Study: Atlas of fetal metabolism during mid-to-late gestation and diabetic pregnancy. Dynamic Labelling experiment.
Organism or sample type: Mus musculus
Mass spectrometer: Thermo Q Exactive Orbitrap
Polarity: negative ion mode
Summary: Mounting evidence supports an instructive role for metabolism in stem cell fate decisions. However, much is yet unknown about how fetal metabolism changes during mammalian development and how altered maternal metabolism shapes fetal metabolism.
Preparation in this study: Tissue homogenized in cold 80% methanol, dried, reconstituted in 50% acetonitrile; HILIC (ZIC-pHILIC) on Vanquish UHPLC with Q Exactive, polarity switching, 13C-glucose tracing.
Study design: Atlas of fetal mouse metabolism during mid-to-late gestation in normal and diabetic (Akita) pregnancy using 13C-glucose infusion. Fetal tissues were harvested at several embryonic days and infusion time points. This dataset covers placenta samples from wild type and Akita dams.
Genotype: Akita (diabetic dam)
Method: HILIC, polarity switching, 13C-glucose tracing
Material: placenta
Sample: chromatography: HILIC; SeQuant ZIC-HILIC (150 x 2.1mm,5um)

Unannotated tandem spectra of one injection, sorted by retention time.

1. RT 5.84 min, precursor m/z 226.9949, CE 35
(106.9710 55)|(112.9866 50)|(127.0855 60)|(155.0808 100)|(209.9142 51)

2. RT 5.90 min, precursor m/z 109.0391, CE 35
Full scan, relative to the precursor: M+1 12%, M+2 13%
(56.3625 19)|(72.8402 18)|(80.3256 17)|(83.0122 100)|(83.0489 26)|(90.5063 19)|(95.0128 23)|(98.2601 21)

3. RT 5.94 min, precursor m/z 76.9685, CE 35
(75.9606 7)|(76.9685 100)

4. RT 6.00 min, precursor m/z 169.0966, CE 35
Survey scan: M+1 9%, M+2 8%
(71.0122 6)|(81.9519 2)|(85.8965 2)|(125.0955 8)|(169.0966 100)

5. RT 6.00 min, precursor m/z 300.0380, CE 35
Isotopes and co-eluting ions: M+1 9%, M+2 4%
(59.0127 3)|(66.9417 2)|(79.9562 3)|(96.9585 54)|(120.9502 3)|(138.9690 83)|(180.9795 21)|(198.9903 100)|
(300.0382 34)

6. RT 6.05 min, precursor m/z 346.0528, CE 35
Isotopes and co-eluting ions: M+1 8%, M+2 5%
(58.0283 3)|(74.9694 3)|(78.9578 5)|(87.0072 100)|(100.0389 64)|(112.1465 3)|(146.8148 3)|(164.9338 4)|
(166.0521 4)|(208.0007 5)|(208.9765 3)|(254.0171 3)|(300.3197 3)|(303.0652 3)

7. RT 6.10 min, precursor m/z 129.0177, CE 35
(57.0331 21)|(58.9924 100)|(67.0175 53)|(68.9942 94)|(71.0122 10)|(83.0486 13)|(85.0279 22)|(100.8709 5)|
(129.0176 11)

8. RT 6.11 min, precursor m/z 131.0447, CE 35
(59.9838 47)|(65.0131 26)|(66.0240 20)|(68.0490 36)|(69.0523 100)|(73.0281 44)|(74.0232 51)|(85.0279 23)|
(87.0435 56)|(87.0548 36)|(94.8650 26)|(131.0435 41)

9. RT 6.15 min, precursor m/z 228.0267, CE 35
(54.0652 13)|(58.9704 16)|(68.0492 31)|(87.0072 100)|(89.0457 19)|(100.0387 76)|(176.8966 20)|(180.2049 16)

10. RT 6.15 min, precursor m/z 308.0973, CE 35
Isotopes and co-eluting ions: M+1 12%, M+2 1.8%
(59.0122 1)|(87.0072 100)|(89.0228 1)|(98.0596 17)|(100.0389 2)|(101.0225 2)|(119.0334 2)|(126.0544 1)|
(170.0443 12)

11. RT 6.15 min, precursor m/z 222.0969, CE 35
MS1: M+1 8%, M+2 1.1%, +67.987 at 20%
(57.0331 6)|(59.0123 7)|(59.9837 9)|(60.9916 100)|(71.0123 8)|(73.0280 37)|(79.9560 3)|(83.0123 5)|
(87.0071 6)|(101.0229 42)|(130.0494 8)|(166.0526 14)|(170.0771 2)|(172.9694 2)

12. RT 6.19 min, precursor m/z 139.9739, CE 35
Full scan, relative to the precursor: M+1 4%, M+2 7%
(62.9825 20)|(70.0283 46)|(73.0278 31)|(78.9571 24)|(95.9841 100)|(116.0436 24)

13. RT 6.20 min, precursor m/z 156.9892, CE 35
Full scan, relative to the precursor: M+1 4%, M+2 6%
(57.0330 13)|(59.0123 4)|(60.9915 4)|(66.9905 2)|(71.0123 21)|(73.0279 23)|(83.0122 6)|(88.0794 3)|
(101.0227 100)|(113.0596 5)|(122.0919 3)|(132.9354 3)|(151.8119 2)

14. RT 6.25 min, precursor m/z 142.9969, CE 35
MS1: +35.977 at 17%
(56.9943 100)|(59.0121 16)|(60.9915 33)|(71.0121 57)|(71.0488 13)|(83.0121 14)|(83.0483 21)|(87.0072 13)|
(100.9840 20)|(101.0592 45)|(105.1457 11)|(115.0019 45)|(118.0395 32)

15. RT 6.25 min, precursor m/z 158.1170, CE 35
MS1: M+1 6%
(99.0438 1)|(102.0260 1)|(112.0367 1)|(118.0488 1)|(128.0700 1)|(158.1170 100)

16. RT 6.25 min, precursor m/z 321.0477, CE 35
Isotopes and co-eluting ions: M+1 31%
(52.9451 7)|(57.9608 7)|(64.0591 6)|(78.9574 46)|(84.0784 7)|(96.9680 17)|(124.0058 100)|(125.0337 35)|
(176.9944 11)|(195.0042 24)|(201.0537 8)|(220.8864 12)|(275.1298 8)

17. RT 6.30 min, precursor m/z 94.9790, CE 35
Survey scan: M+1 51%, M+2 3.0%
(76.9685 100)|(79.9560 1)|(94.9790 48)

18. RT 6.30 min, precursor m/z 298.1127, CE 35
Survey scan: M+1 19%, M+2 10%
(71.0123 3)|(72.0076 17)|(74.0232 9)|(89.0229 7)|(94.9792 7)|(101.0229 3)|(118.0494 100)|(123.9982 2)|
(124.0059 15)|(158.1169 3)

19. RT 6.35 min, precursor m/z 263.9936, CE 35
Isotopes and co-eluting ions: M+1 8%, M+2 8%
(79.9557 5)|(124.0058 100)|(126.0020 2)

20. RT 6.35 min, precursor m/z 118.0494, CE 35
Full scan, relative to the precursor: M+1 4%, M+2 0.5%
(72.0075 96)|(74.0232 100)|(118.0494 36)

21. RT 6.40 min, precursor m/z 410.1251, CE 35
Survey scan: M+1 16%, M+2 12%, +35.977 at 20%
(79.9559 4)|(124.0058 100)|(125.0093 2)|(126.0015 3)|(126.0101 1)|(145.9475 1)|(160.9096 1)|(235.0697 1)|
(237.2021 1)|(267.8626 1)|(349.6738 1)|(381.7257 1)

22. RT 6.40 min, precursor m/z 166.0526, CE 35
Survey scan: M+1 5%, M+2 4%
(79.9558 36)|(80.9636 4)|(126.0017 2)|(166.0528 100)

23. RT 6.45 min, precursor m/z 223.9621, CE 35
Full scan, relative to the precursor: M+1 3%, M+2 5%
(79.9556 3)|(124.0058 100)

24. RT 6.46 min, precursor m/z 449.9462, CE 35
(51.3290 3)|(51.4067 3)|(87.1034 4)|(91.1851 7)|(124.0058 100)|(127.2795 3)|(183.3932 4)|(259.4218 3)

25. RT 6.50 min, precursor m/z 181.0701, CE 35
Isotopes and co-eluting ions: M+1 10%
(59.0123 33)|(71.0123 73)|(72.9916 5)|(73.0280 29)|(83.0123 5)|(85.0278 15)|(87.0071 4)|(89.0228 86)|
(97.0280 7)|(101.0228 88)|(113.0225 11)|(115.0382 5)|(119.0333 16)|(125.0094 3)|(131.0333 5)|(149.0437 4)|
(163.0596 12)|(181.0701 100)

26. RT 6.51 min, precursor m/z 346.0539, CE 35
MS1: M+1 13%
(78.9575 100)|(96.9681 35)|(124.0056 2)|(134.0455 16)|(138.9784 2)|(150.9785 5)|(192.9888 2)|(211.0004 2)|
(346.0545 5)

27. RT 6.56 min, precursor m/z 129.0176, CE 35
(57.0330 14)|(58.9924 100)|(67.0174 42)|(68.9942 88)|(73.0279 7)|(85.0277 15)|(85.0646 5)|(129.0172 12)

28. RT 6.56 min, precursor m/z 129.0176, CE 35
(54.5031 37)|(54.5233 39)|(58.5115 38)|(65.0130 100)|(67.5399 40)|(95.1477 55)

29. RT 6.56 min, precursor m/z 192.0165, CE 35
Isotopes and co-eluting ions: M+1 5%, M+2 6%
(72.0075 7)|(80.0364 28)|(81.0442 47)|(82.0157 7)|(95.0235 1)|(96.9395 1)|(108.0550 9)|(112.0262 20)|
(161.1849 1)|(192.0165 100)

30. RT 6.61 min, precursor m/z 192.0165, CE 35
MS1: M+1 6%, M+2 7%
(72.9917 37)|(78.9575 100)|(81.0442 21)|(82.0477 38)|(85.0279 30)|(101.0228 22)|(104.9924 16)|(113.0228 41)|
(125.9172 17)|(165.8557 20)

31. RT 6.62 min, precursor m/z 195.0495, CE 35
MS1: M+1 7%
(56.9942 3)|(59.0123 5)|(68.9967 2)|(71.0123 8)|(72.9915 8)|(75.0072 100)|(85.0278 8)|(87.0072 14)|
(89.0229 10)|(97.0028 13)|(99.0073 14)|(101.0228 3)|(111.0071 2)|(129.0177 43)|(138.9396 3)|(159.0283 15)|
(177.0389 9)|(195.0495 69)

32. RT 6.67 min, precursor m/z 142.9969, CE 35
(71.0124 14)|(72.0077 5)|(74.0234 10)|(82.0283 6)|(84.0439 26)|(86.0233 5)|(97.0393 5)|(98.0232 5)|
(99.0548 4)|(101.0592 9)|(101.0706 17)|(107.0234 7)|(109.0393 22)|(115.0019 9)|(118.0394 4)|(125.0341 20)|
(127.0497 100)|(128.0337 46)

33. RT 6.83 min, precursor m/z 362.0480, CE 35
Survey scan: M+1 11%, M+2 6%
(74.0232 3)|(86.0231 1)|(87.0071 8)|(88.0387 2)|(116.0337 100)|(223.9949 2)

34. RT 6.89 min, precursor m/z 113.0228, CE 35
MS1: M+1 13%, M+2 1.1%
(59.0123 33)|(71.0123 81)|(71.0316 14)|(71.0487 60)|(86.0266 23)|(86.0311 92)|(87.0072 81)|(87.0348 100)

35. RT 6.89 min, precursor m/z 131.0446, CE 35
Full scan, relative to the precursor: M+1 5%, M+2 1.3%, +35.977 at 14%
(65.0130 24)|(68.9943 24)|(69.9389 20)|(87.0163 25)|(115.0402 74)|(115.9192 100)|(116.0238 90)

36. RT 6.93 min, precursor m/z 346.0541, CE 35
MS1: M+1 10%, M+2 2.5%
(78.9575 100)|(96.9680 35)|(134.0455 15)|(138.9784 3)|(150.9785 5)|(192.9891 2)|(210.9996 3)|(346.0545 4)

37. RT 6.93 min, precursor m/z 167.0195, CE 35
(61.0192 5)|(68.9941 38)|(74.0223 32)|(79.9557 100)|(80.9552 12)|(80.9636 43)|(82.0283 6)|(89.0414 38)|
(100.0292 9)|(100.0389 10)|(102.0546 7)|(118.0395 20)|(127.0498 34)|(128.0340 21)|(136.0053 7)|(137.0090 16)|
(150.0155 68)|(167.0212 43)

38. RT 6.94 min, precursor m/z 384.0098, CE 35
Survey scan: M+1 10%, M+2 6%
(67.0505 2)|(78.9576 21)|(108.0109 3)|(134.0456 100)|(135.0492 5)|(138.9785 4)|(183.0158 4)|(192.9888 3)

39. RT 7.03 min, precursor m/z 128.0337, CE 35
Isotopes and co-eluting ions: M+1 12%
(82.0285 3)|(110.0425 1)|(128.0337 100)

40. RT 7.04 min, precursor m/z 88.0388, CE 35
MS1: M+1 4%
(88.0388 100)

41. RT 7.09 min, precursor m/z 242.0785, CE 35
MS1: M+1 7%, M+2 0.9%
(74.0224 5)|(78.9575 100)|(79.9614 4)|(88.0388 65)|(127.0496 6)|(128.0335 4)|(130.0602 7)|(145.0601 5)|
(152.9941 15)|(153.9972 11)|(168.0415 37)|(169.0454 56)|(171.0042 5)|(187.0107 8)

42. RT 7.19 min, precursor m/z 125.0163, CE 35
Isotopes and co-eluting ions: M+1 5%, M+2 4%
(57.9742 7)|(64.0177 1)|(71.9898 1)|(78.9576 2)|(96.9978 1)|(98.0054 100)|(125.0164 35)

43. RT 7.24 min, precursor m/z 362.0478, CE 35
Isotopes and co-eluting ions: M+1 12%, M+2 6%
(71.0123 2)|(74.0230 3)|(78.9575 2)|(87.0073 8)|(88.0389 4)|(89.0226 1)|(96.9538 1)|(116.0336 100)|
(155.8210 1)|(217.0055 1)|(223.9942 2)

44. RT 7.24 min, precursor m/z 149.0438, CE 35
(59.0122 7)|(60.0364 4)|(63.0330 4)|(71.0122 18)|(73.0459 5)|(74.0224 21)|(74.9985 6)|(78.9575 100)|
(86.0495 5)|(89.0227 11)|(89.0413 28)|(90.0172 19)|(94.9787 9)|(100.9489 4)|(104.0611 80)|(105.0644 49)|
(131.0434 70)

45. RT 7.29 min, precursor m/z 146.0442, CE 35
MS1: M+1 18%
(85.0278 1)|(102.0544 100)|(128.0337 49)|(146.0441 41)

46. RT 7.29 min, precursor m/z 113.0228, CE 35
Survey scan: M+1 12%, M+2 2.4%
(58.0362 4)|(59.0123 5)|(71.0123 100)|(71.0487 15)|(72.0157 14)|(85.0279 3)|(86.0312 12)|(87.0071 7)|
(87.0349 18)

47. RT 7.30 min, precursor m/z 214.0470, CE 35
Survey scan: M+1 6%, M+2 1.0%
(78.9575 67)|(140.0101 100)|(152.9941 24)|(171.0049 3)|(214.0471 36)

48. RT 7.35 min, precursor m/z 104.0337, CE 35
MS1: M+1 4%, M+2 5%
(72.0075 100)|(74.0232 95)|(104.0337 61)

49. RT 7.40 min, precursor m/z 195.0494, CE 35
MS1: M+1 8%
(56.9940 4)|(59.0122 5)|(63.0249 3)|(71.0124 10)|(72.9915 10)|(75.0072 100)|(78.9574 10)|(85.0281 5)|
(87.0071 13)|(89.0228 12)|(99.0071 10)|(100.9578 3)|(129.0177 37)|(155.0141 7)|(159.0283 11)|(177.0387 14)|
(195.0494 72)

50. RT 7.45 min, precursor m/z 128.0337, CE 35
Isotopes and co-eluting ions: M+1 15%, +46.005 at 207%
(77.0503 1)|(82.0282 3)|(128.0337 100)

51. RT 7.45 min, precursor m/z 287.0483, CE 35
(51.5238 68)|(57.4776 63)|(58.5315 62)|(58.6532 62)|(91.1832 100)|(104.0340 73)|(142.8360 77)|(180.6628 82)|
(240.2151 82)|(251.5678 76)

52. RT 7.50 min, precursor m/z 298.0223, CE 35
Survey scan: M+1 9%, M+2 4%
(78.9575 100)|(96.9680 13)|(126.0016 2)

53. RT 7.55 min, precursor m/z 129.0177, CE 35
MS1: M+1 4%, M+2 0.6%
(54.0110 12)|(72.0077 17)|(72.9341 12)|(85.0280 79)|(87.0436 100)|(89.0131 15)|(92.9529 15)|(102.0450 20)|
(107.0294 13)|(113.0227 18)|(113.0343 32)|(114.0178 46)

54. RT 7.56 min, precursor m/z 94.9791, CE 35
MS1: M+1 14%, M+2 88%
(76.9685 100)|(94.9790 48)

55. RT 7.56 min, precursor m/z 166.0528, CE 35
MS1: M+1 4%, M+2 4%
(78.9574 1)|(79.9558 35)|(80.9636 3)|(124.0059 1)|(166.0527 100)

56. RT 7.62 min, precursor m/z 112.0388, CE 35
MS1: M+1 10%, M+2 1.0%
(68.9941 100)|(71.0123 11)|(79.0610 12)|(84.0199 13)|(85.0280 85)|(106.0951 13)

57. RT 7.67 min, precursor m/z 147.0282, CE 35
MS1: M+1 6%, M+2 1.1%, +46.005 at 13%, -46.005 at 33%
(59.0124 78)|(71.0123 69)|(89.0229 96)|(131.0234 100)

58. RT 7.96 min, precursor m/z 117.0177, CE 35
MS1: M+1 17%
(60.9916 14)|(72.9682 4)|(73.0280 100)|(95.9840 2)|(99.0073 9)|(99.9244 3)|(117.0178 23)

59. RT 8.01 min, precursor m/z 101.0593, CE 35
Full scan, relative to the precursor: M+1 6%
(50.3822 33)|(55.4467 42)|(57.0330 75)|(59.0123 100)|(71.6398 33)|(92.1414 36)

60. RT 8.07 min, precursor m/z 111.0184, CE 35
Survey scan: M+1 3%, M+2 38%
(54.0208 3)|(78.9574 5)|(83.0123 10)|(111.0184 100)
